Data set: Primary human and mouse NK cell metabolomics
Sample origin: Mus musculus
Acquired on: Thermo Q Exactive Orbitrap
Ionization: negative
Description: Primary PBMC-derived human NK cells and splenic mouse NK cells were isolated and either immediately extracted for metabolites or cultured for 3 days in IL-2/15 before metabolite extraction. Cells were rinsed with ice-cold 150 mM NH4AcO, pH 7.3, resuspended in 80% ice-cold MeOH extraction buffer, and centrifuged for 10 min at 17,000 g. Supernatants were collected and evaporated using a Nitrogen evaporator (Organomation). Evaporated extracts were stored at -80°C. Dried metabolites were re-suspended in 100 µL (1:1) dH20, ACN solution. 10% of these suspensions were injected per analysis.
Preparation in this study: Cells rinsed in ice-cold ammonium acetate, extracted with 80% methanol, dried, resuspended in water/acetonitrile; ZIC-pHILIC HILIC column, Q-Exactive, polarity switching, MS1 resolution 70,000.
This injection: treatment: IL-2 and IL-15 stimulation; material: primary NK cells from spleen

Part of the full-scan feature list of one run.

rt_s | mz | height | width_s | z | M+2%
236 | 162.947 | 9.7e3 | 25 | - | -
236 | 241.181 | 9.4e3 | 30 | - | -
238 | 342.135 | 2.0e4 | 141 | - | -
238 | 182.898 | 2.0e4 | 17 | - | -
238 | 94.977 | 1.5e4 | 42 | - | -
238 | 261.001 | 1.3e4 | 93 | - | -
238 | 327.181 | 1.2e4 | 22 | - | -
238 | 179.071 | 1.2e4 | 44 | - | -
238 | 313.129 | 1.0e4 | 40 | - | -
238 | 225.124 | 1.0e4 | 44 | - | -
241 | 236.105 | 1.5e4 | 122 | - | -
241 | 182.087 | 1.4e4 | 67 | - | -
241 | 269.140 | 1.4e4 | 149 | - | -
241 | 644.540 | 1.3e4 | 32 | - | -
241 | 234.158 | 1.3e4 | 44 | - | -
241 | 181.061 | 1.3e4 | 95 | - | -
241 | 294.135 | 1.2e4 | 52 | - | -
241 | 205.071 | 1.2e4 | 37 | - | -
241 | 298.914 | 1.2e4 | 47 | - | -
241 | 71.013 | 1.2e4 | 74 | - | -
241 | 247.082 | 7.7e3 | 20 | - | -
243 | 146.987 | 1.2e4 | 30 | - | -
243 | 257.176 | 1.0e4 | 40 | - | -
243 | 194.082 | 8.9e3 | 17 | - | -
246 | 182.975 | 3.2e4 | 100 | - | -
246 | 91.077 | 1.6e4 | 27 | - | -
246 | 244.119 | 1.5e4 | 78 | - | -
246 | 492.871 | 1.4e4 | 20 | - | -
246 | 181.087 | 9.3e3 | 27 | - | -
248 | 329.288 | 2.4e4 | 22 | - | -
248 | 186.077 | 1.4e4 | 236 | - | -
248 | 503.207 | 1.3e4 | 27 | - | -
248 | 184.097 | 1.2e4 | 64 | - | -
248 | 133.944 | 1.1e4 | 40 | - | -
248 | 116.043 | 1.1e4 | 50 | - | -
248 | 134.046 | 1.1e4 | 17 | - | -
248 | 363.166 | 9.2e3 | 37 | - | -
248 | 116.934 | 8.8e3 | 15 | - | -
251 | 849.605 | 9.9e3 | 17 | - | -
253 | 293.161 | 1.6e4 | 91 | - | -
253 | 174.954 | 1.2e4 | 20 | - | -
253 | 389.182 | 1.1e4 | 17 | - | -
253 | 307.167 | 7.8e3 | 20 | - | -
255 | 208.119 | 2.7e4 | 25 | - | -
255 | 178.050 | 2.7e4 | 20 | - | -
255 | 257.240 | 1.7e4 | 90 | - | -
255 | 220.147 | 1.5e4 | 98 | - | -
255 | 440.160 | 1.5e4 | 108 | - | -
255 | 169.053 | 1.2e4 | 141 | - | -
255 | 285.207 | 9.8e3 | 45 | - | -
258 | 80.011 | 3.1e4 | 522 | - | -
258 | 166.044 | 1.5e4 | 30 | - | -
258 | 200.092 | 1.0e4 | 42 | - | -
258 | 180.066 | 9.9e3 | 19 | - | -
258 | 95.024 | 9.0e3 | 12 | - | -
261 | 166.061 | 3.5e4 | 90 | - | -
261 | 99.009 | 3.3e4 | 32 | - | -
261 | 357.192 | 1.6e4 | 200 | - | -
261 | 103.064 | 1.5e4 | 301 | - | -
261 | 128.071 | 1.0e4 | 44 | - | -
261 | 271.228 | 9.6e3 | 20 | - | -
261 | 247.155 | 8.6e3 | 22 | - | -
261 | 158.053 | 7.7e3 | 17 | - | -
261 | 101.034 | 7.0e3 | 25 | - | -
263 | 419.187 | 1.7e4 | 120 | - | -
263 | 428.186 | 1.4e4 | 113 | - | -
263 | 98.978 | 1.3e4 | 91 | - | -
263 | 343.176 | 1.1e4 | 27 | - | -
263 | 502.223 | 1.1e4 | 19 | - | -
263 | 234.158 | 7.4e3 | 29 | - | -
265 | 160.076 | 1.9e4 | 173 | - | -
265 | 636.022 | 1.7e4 | 122 | - | -
265 | 317.197 | 1.4e4 | 154 | - | -
265 | 210.113 | 1.3e4 | 178 | - | -
265 | 433.999 | 1.3e4 | 20 | - | -
265 | 543.525 | 1.2e4 | 15 | - | -
265 | 260.122 | 1.1e4 | 120 | - | -
265 | 402.170 | 9.9e3 | 58 | - | -
265 | 256.066 | 9.4e3 | 20 | - | -
268 | 113.035 | 2.8e4 | 97 | - | -
268 | 133.050 | 2.8e4 | 49 | - | -
268 | 378.045 | 1.5e4 | 83 | - | -
268 | 462.983 | 1.5e4 | 149 | - | -
268 | 422.172 | 1.3e4 | 66 | - | -
268 | 179.071 | 1.2e4 | 22 | - | -
268 | 101.010 | 1.2e4 | 95 | - | -
268 | 197.154 | 9.1e3 | 22 | - | -
270 | 160.022 | 2.2e4 | 73 | - | -
270 | 130.058 | 2.0e4 | 53 | - | -
270 | 271.192 | 1.6e4 | 69 | - | -
270 | 212.092 | 1.2e4 | 44 | - | -
270 | 92.025 | 7.5e3 | 39 | - | -
273 | 110.975 | 2.2e4 | 17 | - | -
273 | 213.113 | 1.7e4 | 163 | - | -
273 | 242.103 | 1.2e4 | 27 | - | -
273 | 239.060 | 1.0e4 | 65 | - | -
273 | 175.097 | 8.8e3 | 54 | - | -
275 | 359.208 | 1.5e4 | 105 | - | -
275 | 194.082 | 1.2e4 | 27 | - | -
275 | 574.523 | 9.7e3 | 19 | 2 | -
275 | 244.127 | 9.1e3 | 42 | - | -
278 | 220.179 | 1.6e4 | 177 | - | -
278 | 111.044 | 1.2e4 | 39 | - | -
280 | 490.874 | 1.7e4 | 90 | - | -
280 | 238.128 | 1.2e4 | 229 | - | -
280 | 294.135 | 1.0e4 | 15 | - | -
280 | 180.102 | 7.4e3 | 19 | - | -
282 | 98.978 | 1.3e4 | 53 | - | -
282 | 239.112 | 1.3e4 | 115 | - | -
282 | 317.124 | 1.3e4 | 78 | - | -
282 | 465.155 | 1.1e4 | 29 | - | -
282 | 182.980 | 1.1e4 | 32 | - | -
282 | 285.171 | 1.1e4 | 98 | - | -
285 | 185.997 | 2.7e4 | 112 | - | -
285 | 184.969 | 2.2e4 | 57 | - | -
285 | 104.003 | 1.6e4 | 46 | - | -
285 | 155.996 | 1.5e4 | 190 | - | -
285 | 90.970 | 1.3e4 | 57 | - | -
285 | 170.118 | 1.2e4 | 32 | - | -
285 | 112.039 | 1.2e4 | 54 | - | -
285 | 182.931 | 1.1e4 | 24 | - | -
285 | 184.892 | 7.5e3 | 42 | - | -
287 | 167.053 | 3.1e4 | 156 | - | -
287 | 183.032 | 1.9e4 | 34 | - | -
287 | 164.954 | 1.7e4 | 100 | - | -
287 | 72.992 | 1.7e4 | 53 | - | -
287 | 632.256 | 1.4e4 | 78 | - | -
287 | 99.033 | 1.3e4 | 20 | - | -
287 | 146.053 | 1.2e4 | 58 | - | -
287 | 522.201 | 1.1e4 | 27 | - | -
287 | 488.877 | 1.0e4 | 17 | - | -
287 | 229.135 | 7.9e3 | 29 | - | -
287 | 99.925 | 6.8e3 | 20 | - | -
290 | 153.066 | 2.2e4 | 66 | - | -
292 | 94.976 | 1.6e4 | 41 | - | -
292 | 241.181 | 1.2e4 | 32 | - | -
292 | 307.166 | 1.1e4 | 29 | - | -
292 | 93.000 | 1.1e4 | 15 | - | -
292 | 95.024 | 1.0e4 | 27 | - | -
292 | 673.232 | 9.7e3 | 22 | - | -
292 | 166.957 | 8.9e3 | 17 | - | -
292 | 257.176 | 8.7e3 | 39 | - | -
292 | 181.087 | 8.1e3 | 15 | - | -
295 | 91.077 | 1.4e4 | 41 | - | -
295 | 318.164 | 1.1e4 | 132 | - | -
295 | 126.904 | 8.1e3 | 15 | - | -
297 | 613.535 | 2.8e4 | 56 | - | -
297 | 205.108 | 1.7e4 | 337 | - | -
297 | 425.193 | 1.0e4 | 34 | - | -
297 | 398.328 | 1.0e4 | 24 | - | -
297 | 242.176 | 9.2e3 | 51 | - | -
297 | 74.993 | 8.7e3 | 34 | - | -
297 | 359.171 | 8.3e3 | 31 | - | -
299 | 101.063 | 2.3e4 | 49 | - | -
299 | 186.998 | 1.6e4 | 239 | - | -
299 | 82.953 | 1.6e4 | 24 | - | -
299 | 326.188 | 1.5e4 | 46 | - | -
299 | 308.115 | 1.1e4 | 76 | - | -
299 | 116.042 | 9.2e3 | 15 | - | -
299 | 172.970 | 8.8e3 | 29 | - | -
302 | 166.061 | 3.3e4 | 71 | - | -
302 | 99.009 | 2.7e4 | 37 | - | -
302 | 351.102 | 2.4e4 | 68 | - | -
302 | 133.944 | 1.3e4 | 39 | - | -
302 | 247.155 | 1.3e4 | 83 | - | -
302 | 256.920 | 1.1e4 | 19 | - | -
302 | 431.229 | 1.0e4 | 22 | - | -
302 | 271.192 | 1.0e4 | 58 | - | -
302 | 221.154 | 9.5e3 | 17 | - | -
302 | 290.133 | 9.3e3 | 19 | - | -
302 | 543.524 | 9.1e3 | 17 | - | -
302 | 377.182 | 8.8e3 | 53 | - | -
302 | 298.914 | 8.3e3 | 46 | - | -
304 | 191.092 | 1.9e4 | 95 | - | -
304 | 160.061 | 1.7e4 | 44 | - | -
304 | 166.044 | 1.5e4 | 22 | - | -
304 | 715.051 | 1.5e4 | 41 | - | -
304 | 110.071 | 1.4e4 | 168 | - | -
304 | 271.155 | 1.3e4 | 31 | - | -
304 | 153.055 | 9.8e3 | 29 | - | -
304 | 109.040 | 8.4e3 | 31 | - | -
307 | 94.976 | 1.6e4 | 14 | - | -
307 | 264.117 | 1.2e4 | 22 | - | -
307 | 244.127 | 1.1e4 | 14 | - | -
307 | 154.050 | 9.5e3 | 63 | - | -
307 | 195.139 | 8.2e3 | 17 | - | -
309 | 89.020 | 1.6e4 | 22 | - | -
309 | 313.165 | 1.4e4 | 46 | - | -
309 | 197.020 | 1.1e4 | 21 | - | -
309 | 181.062 | 1.0e4 | 31 | - | -
309 | 242.103 | 9.9e3 | 78 | - | -
309 | 325.166 | 8.9e3 | 22 | - | -
309 | 144.038 | 8.6e3 | 22 | - | -
309 | 144.999 | 7.7e3 | 14 | - | -
311 | 91.028 | 1.6e4 | 36 | - | -
311 | 255.087 | 1.2e4 | 19 | - | -
311 | 273.171 | 1.2e4 | 58 | - | -
311 | 283.155 | 1.1e4 | 48 | - | -
311 | 317.140 | 1.1e4 | 68 | - | -
311 | 313.130 | 9.9e3 | 90 | - | -
311 | 503.207 | 9.7e3 | 51 | - | -
311 | 89.046 | 7.5e3 | 22 | - | -
314 | 423.224 | 1.2e4 | 78 | - | -
314 | 194.082 | 1.2e4 | 48 | - | -
314 | 168.029 | 8.6e3 | 26 | - | -
314 | 71.013 | 7.8e3 | 29 | - | -
316 | 167.053 | 2.4e4 | 10 | - | -
316 | 116.071 | 2.1e4 | 56 | - | -
316 | 153.091 | 1.5e4 | 105 | - | -
316 | 391.197 | 1.5e4 | 110 | - | -
316 | 355.098 | 1.0e4 | 14 | - | -
319 | 203.056 | 1.2e4 | 14 | - | -
319 | 343.176 | 1.2e4 | 46 | - | -
319 | 253.217 | 1.0e4 | 26 | - | -
319 | 139.039 | 7.5e3 | 27 | - | -
321 | 684.050 | 1.5e4 | 26 | - | -
321 | 179.071 | 1.2e4 | 109 | - | -
321 | 200.092 | 9.1e3 | 12 | - | -
321 | 253.145 | 8.8e3 | 15 | - | -
324 | 167.053 | 1.9e4 | 12 | - | -
324 | 303.181 | 1.1e4 | 14 | - | -
324 | 110.071 | 1.1e4 | 24 | - | -
324 | 389.218 | 1.0e4 | 97 | - | -
326 | 178.071 | 3.2e4 | 24 | - | -
326 | 89.026 | 1.3e4 | 12 | - | -
326 | 114.935 | 1.1e4 | 83 | - | -
326 | 247.082 | 1.1e4 | 39 | - | -
326 | 285.207 | 9.9e3 | 24 | - | -
326 | 116.043 | 7.7e3 | 12 | - | -
328 | 156.998 | 1.1e4 | 27 | - | -
328 | 325.156 | 8.3e3 | 29 | - | -
328 | 196.097 | 8.1e3 | 54 | - | -
331 | 167.071 | 8.3e3 | 22 | - | -
331 | 410.042 | 7.4e3 | 19 | - | -
331 | 181.087 | 6.7e3 | 15 | - | -
333 | 289.166 | 1.3e4 | 171 | - | -
333 | 421.209 | 1.2e4 | 20 | - | -
333 | 204.913 | 8.7e3 | 20 | - | -
336 | 349.187 | 2.8e4 | 27 | - | -
336 | 259.021 | 2.1e4 | 34 | - | -
336 | 120.034 | 1.6e4 | 27 | - | -
336 | 513.024 | 1.4e4 | 53 | - | -
336 | 225.124 | 7.4e3 | 15 | - | -
338 | 148.043 | 3.0e4 | 20 | - | -
338 | 101.064 | 2.0e4 | 17 | - | -
338 | 141.016 | 1.0e4 | 12 | - | -
338 | 311.014 | 1.0e4 | 29 | - | -
338 | 389.182 | 9.3e3 | 19 | - | -
341 | 119.038 | 1.9e4 | 15 | - | -
341 | 186.113 | 7.6e3 | 27 | - | -
343 | 411.007 | 2.6e4 | 32 | - | -
343 | 361.010 | 2.0e4 | 44 | - | -
343 | 287.150 | 1.3e4 | 106 | - | -
343 | 232.979 | 1.1e4 | 29 | - | -
343 | 235.039 | 1.0e4 | 10 | - | -
343 | 182.931 | 1.0e4 | 17 | - | -
343 | 396.348 | 9.5e3 | 17 | - | -
343 | 137.995 | 9.5e3 | 25 | - | -
343 | 361.187 | 8.9e3 | 29 | - | -
343 | 155.090 | 6.4e3 | 15 | - | -
346 | 151.060 | 3.4e4 | 34 | - | -
346 | 203.082 | 2.9e4 | 17 | - | -
346 | 315.254 | 2.8e4 | 37 | - | -
346 | 217.083 | 2.5e4 | 10 | - | -
346 | 265.075 | 2.4e4 | 27 | - | -
346 | 151.042 | 2.3e4 | 25 | - | -
346 | 441.224 | 2.0e4 | 34 | - | -
346 | 156.001 | 1.3e4 | 34 | - | -
346 | 136.991 | 1.3e4 | 121 | - | -
346 | 363.166 | 1.1e4 | 88 | - | -
346 | 269.140 | 8.8e3 | 51 | - | -
346 | 197.118 | 6.5e3 | 22 | - | -
348 | 310.130 | 2.9e4 | 10 | - | -
348 | 319.140 | 1.5e4 | 263 | - | -
348 | 299.114 | 1.3e4 | 27 | - | -
348 | 317.124 | 1.2e4 | 80 | - | -
348 | 184.097 | 1.1e4 | 75 | - | -
348 | 193.071 | 1.1e4 | 12 | - | -
348 | 715.051 | 1.1e4 | 49 | - | -
348 | 239.093 | 1.1e4 | 34 | - | -
348 | 366.185 | 1.0e4 | 17 | - | -
348 | 158.969 | 7.7e3 | 10 | - | -
348 | 158.090 | 7.5e3 | 37 | - | -
350 | 292.149 | 2.2e4 | 15 | - | -
350 | 167.053 | 2.1e4 | 32 | - | -
350 | 379.197 | 1.7e4 | 52 | - | -
350 | 91.077 | 1.4e4 | 34 | - | -
353 | 102.019 | 9.7e3 | 54 | - | -
353 | 422.172 | 8.0e3 | 25 | - | -
353 | 503.207 | 7.5e3 | 20 | - | -
355 | 271.083 | 8.5e3 | 20 | - | -
355 | 285.098 | 7.8e3 | 22 | - | -
358 | 228.970 | 1.4e4 | 12 | - | -
358 | 166.112 | 1.1e4 | 87 | - | -
358 | 356.171 | 1.1e4 | 12 | - | -
358 | 258.921 | 9.7e3 | 63 | - | -
358 | 294.135 | 8.5e3 | 37 | - | -
358 | 145.000 | 8.1e3 | 24 | - | -
360 | 313.931 | 3.1e4 | 17 | - | -
360 | 123.988 | 2.7e4 | 12 | - | -
360 | 94.976 | 1.7e4 | 34 | - | -
360 | 251.032 | 1.4e4 | 10 | - | -
360 | 95.024 | 1.1e4 | 105 | - | -
360 | 237.950 | 1.0e4 | 12 | - | -
363 | 184.951 | 1.6e4 | 12 | - | -
363 | 125.060 | 1.4e4 | 42 | - | -
363 | 74.992 | 1.2e4 | 12 | - | -
363 | 355.098 | 1.1e4 | 44 | - | -
363 | 198.077 | 8.5e3 | 25 | - | -
363 | 290.133 | 8.1e3 | 12 | - | -
363 | 257.176 | 7.9e3 | 51 | - | -
363 | 312.993 | 7.7e3 | 12 | - | -
365 | 166.061 | 3.2e4 | 63 | - | -
365 | 433.999 | 1.7e4 | 47 | - | -
365 | 244.119 | 1.1e4 | 70 | - | -
365 | 154.050 | 1.0e4 | 34 | - | -
368 | 273.098 | 2.7e4 | 102 | - | -
368 | 94.983 | 1.9e4 | 22 | - | -
368 | 428.186 | 1.1e4 | 58 | - | -
368 | 241.181 | 1.1e4 | 77 | - | -
368 | 519.201 | 9.8e3 | 34 | - | -
368 | 337.150 | 9.5e3 | 32 | - | -
368 | 253.145 | 7.9e3 | 22 | - | -
370 | 124.991 | 2.0e4 | 10 | - | -
370 | 336.327 | 1.0e4 | 24 | - | -
370 | 134.972 | 1.0e4 | 17 | - | -
370 | 236.105 | 9.8e3 | 20 | - | -
370 | 182.087 | 9.6e3 | 22 | - | -
370 | 398.327 | 9.3e3 | 17 | - | -
373 | 312.973 | 9.0e3 | 46 | - | -
373 | 419.187 | 8.4e3 | 19 | - | -
373 | 244.127 | 7.9e3 | 15 | - | -
375 | 94.992 | 1.7e4 | 85 | - | -
375 | 291.109 | 1.2e4 | 95 | - | -
375 | 255.087 | 1.2e4 | 63 | - | -
375 | 168.066 | 1.1e4 | 41 | - | -
375 | 181.061 | 1.0e4 | 22 | - | -
375 | 169.053 | 8.7e3 | 12 | - | -
375 | 339.200 | 6.5e3 | 15 | - | -
377 | 74.992 | 1.7e4 | 70 | - | -
377 | 283.119 | 1.1e4 | 43 | - | -
377 | 112.039 | 9.9e3 | 27 | - | -
377 | 299.114 | 9.4e3 | 14 | - | -
377 | 215.165 | 7.7e3 | 39 | - | -
380 | 75.008 | 3.0e4 | 20 | - | -
380 | 193.071 | 1.7e4 | 56 | - | -
380 | 111.044 | 1.0e4 | 60 | - | -
380 | 138.055 | 8.8e3 | 15 | - | -
382 | 126.904 | 2.4e4 | 14 | - | -
382 | 287.114 | 1.5e4 | 75 | - | -
382 | 170.101 | 9.1e3 | 29 | - | -
385 | 183.030 | 1.9e4 | 73 | - | -
385 | 155.996 | 1.9e4 | 151 | - | -
385 | 331.140 | 1.3e4 | 102 | - | -
385 | 91.077 | 1.2e4 | 41 | - | -
385 | 165.996 | 9.0e3 | 36 | - | -
385 | 254.103 | 9.0e3 | 48 | - | -
385 | 170.118 | 8.9e3 | 15 | - | -
385 | 189.131 | 8.8e3 | 26 | - | -
385 | 556.996 | 8.5e3 | 42 | - | -
385 | 196.097 | 8.3e3 | 36 | - | -
387 | 167.053 | 2.7e4 | 39 | - | -
387 | 305.124 | 1.6e4 | 175 | - | -
387 | 492.871 | 1.2e4 | 68 | - | -
387 | 343.176 | 1.1e4 | 19 | - | -
387 | 288.022 | 1.0e4 | 14 | - | -
387 | 164.954 | 9.1e3 | 44 | - | -
389 | 147.011 | 2.0e4 | 97 | - | -
389 | 182.931 | 1.4e4 | 43 | - | -
389 | 303.109 | 1.3e4 | 29 | - | -
389 | 220.147 | 1.3e4 | 65 | - | -
389 | 201.040 | 9.3e3 | 29 | - | -
389 | 298.156 | 8.5e3 | 24 | - | -
392 | 166.061 | 2.8e4 | 89 | - | -
392 | 109.040 | 1.3e4 | 22 | - | -
392 | 268.071 | 1.3e4 | 146 | - | -
392 | 128.071 | 1.1e4 | 19 | - | -
394 | 247.998 | 3.4e4 | 364 | - | -
394 | 124.997 | 1.6e4 | 110 | - | -
394 | 158.045 | 1.0e4 | 14 | - | -
394 | 98.979 | 1.0e4 | 38 | - | -
394 | 419.186 | 8.9e3 | 19 | - | -
394 | 242.103 | 8.4e3 | 14 | - | -
394 | 389.182 | 8.3e3 | 29 | - | -
394 | 186.113 | 8.3e3 | 27 | - | -
394 | 194.082 | 7.0e3 | 17 | - | -
397 | 255.197 | 1.2e4 | 104 | - | -
397 | 155.946 | 8.3e3 | 19 | - | -
397 | 146.987 | 8.1e3 | 38 | - | -
397 | 216.088 | 7.9e3 | 14 | - | -
397 | 162.076 | 6.9e3 | 21 | - | -
399 | 151.060 | 1.9e4 | 14 | - | -
399 | 241.145 | 1.4e4 | 80 | - | -
399 | 240.088 | 1.2e4 | 180 | - | -
399 | 203.056 | 1.1e4 | 73 | - | -
399 | 249.150 | 8.9e3 | 26 | - | -
399 | 303.182 | 8.3e3 | 26 | - | -
399 | 137.027 | 7.8e3 | 31 | - | -
399 | 529.015 | 7.4e3 | 39 | - | -
401 | 247.965 | 1.5e4 | 51 | - | -
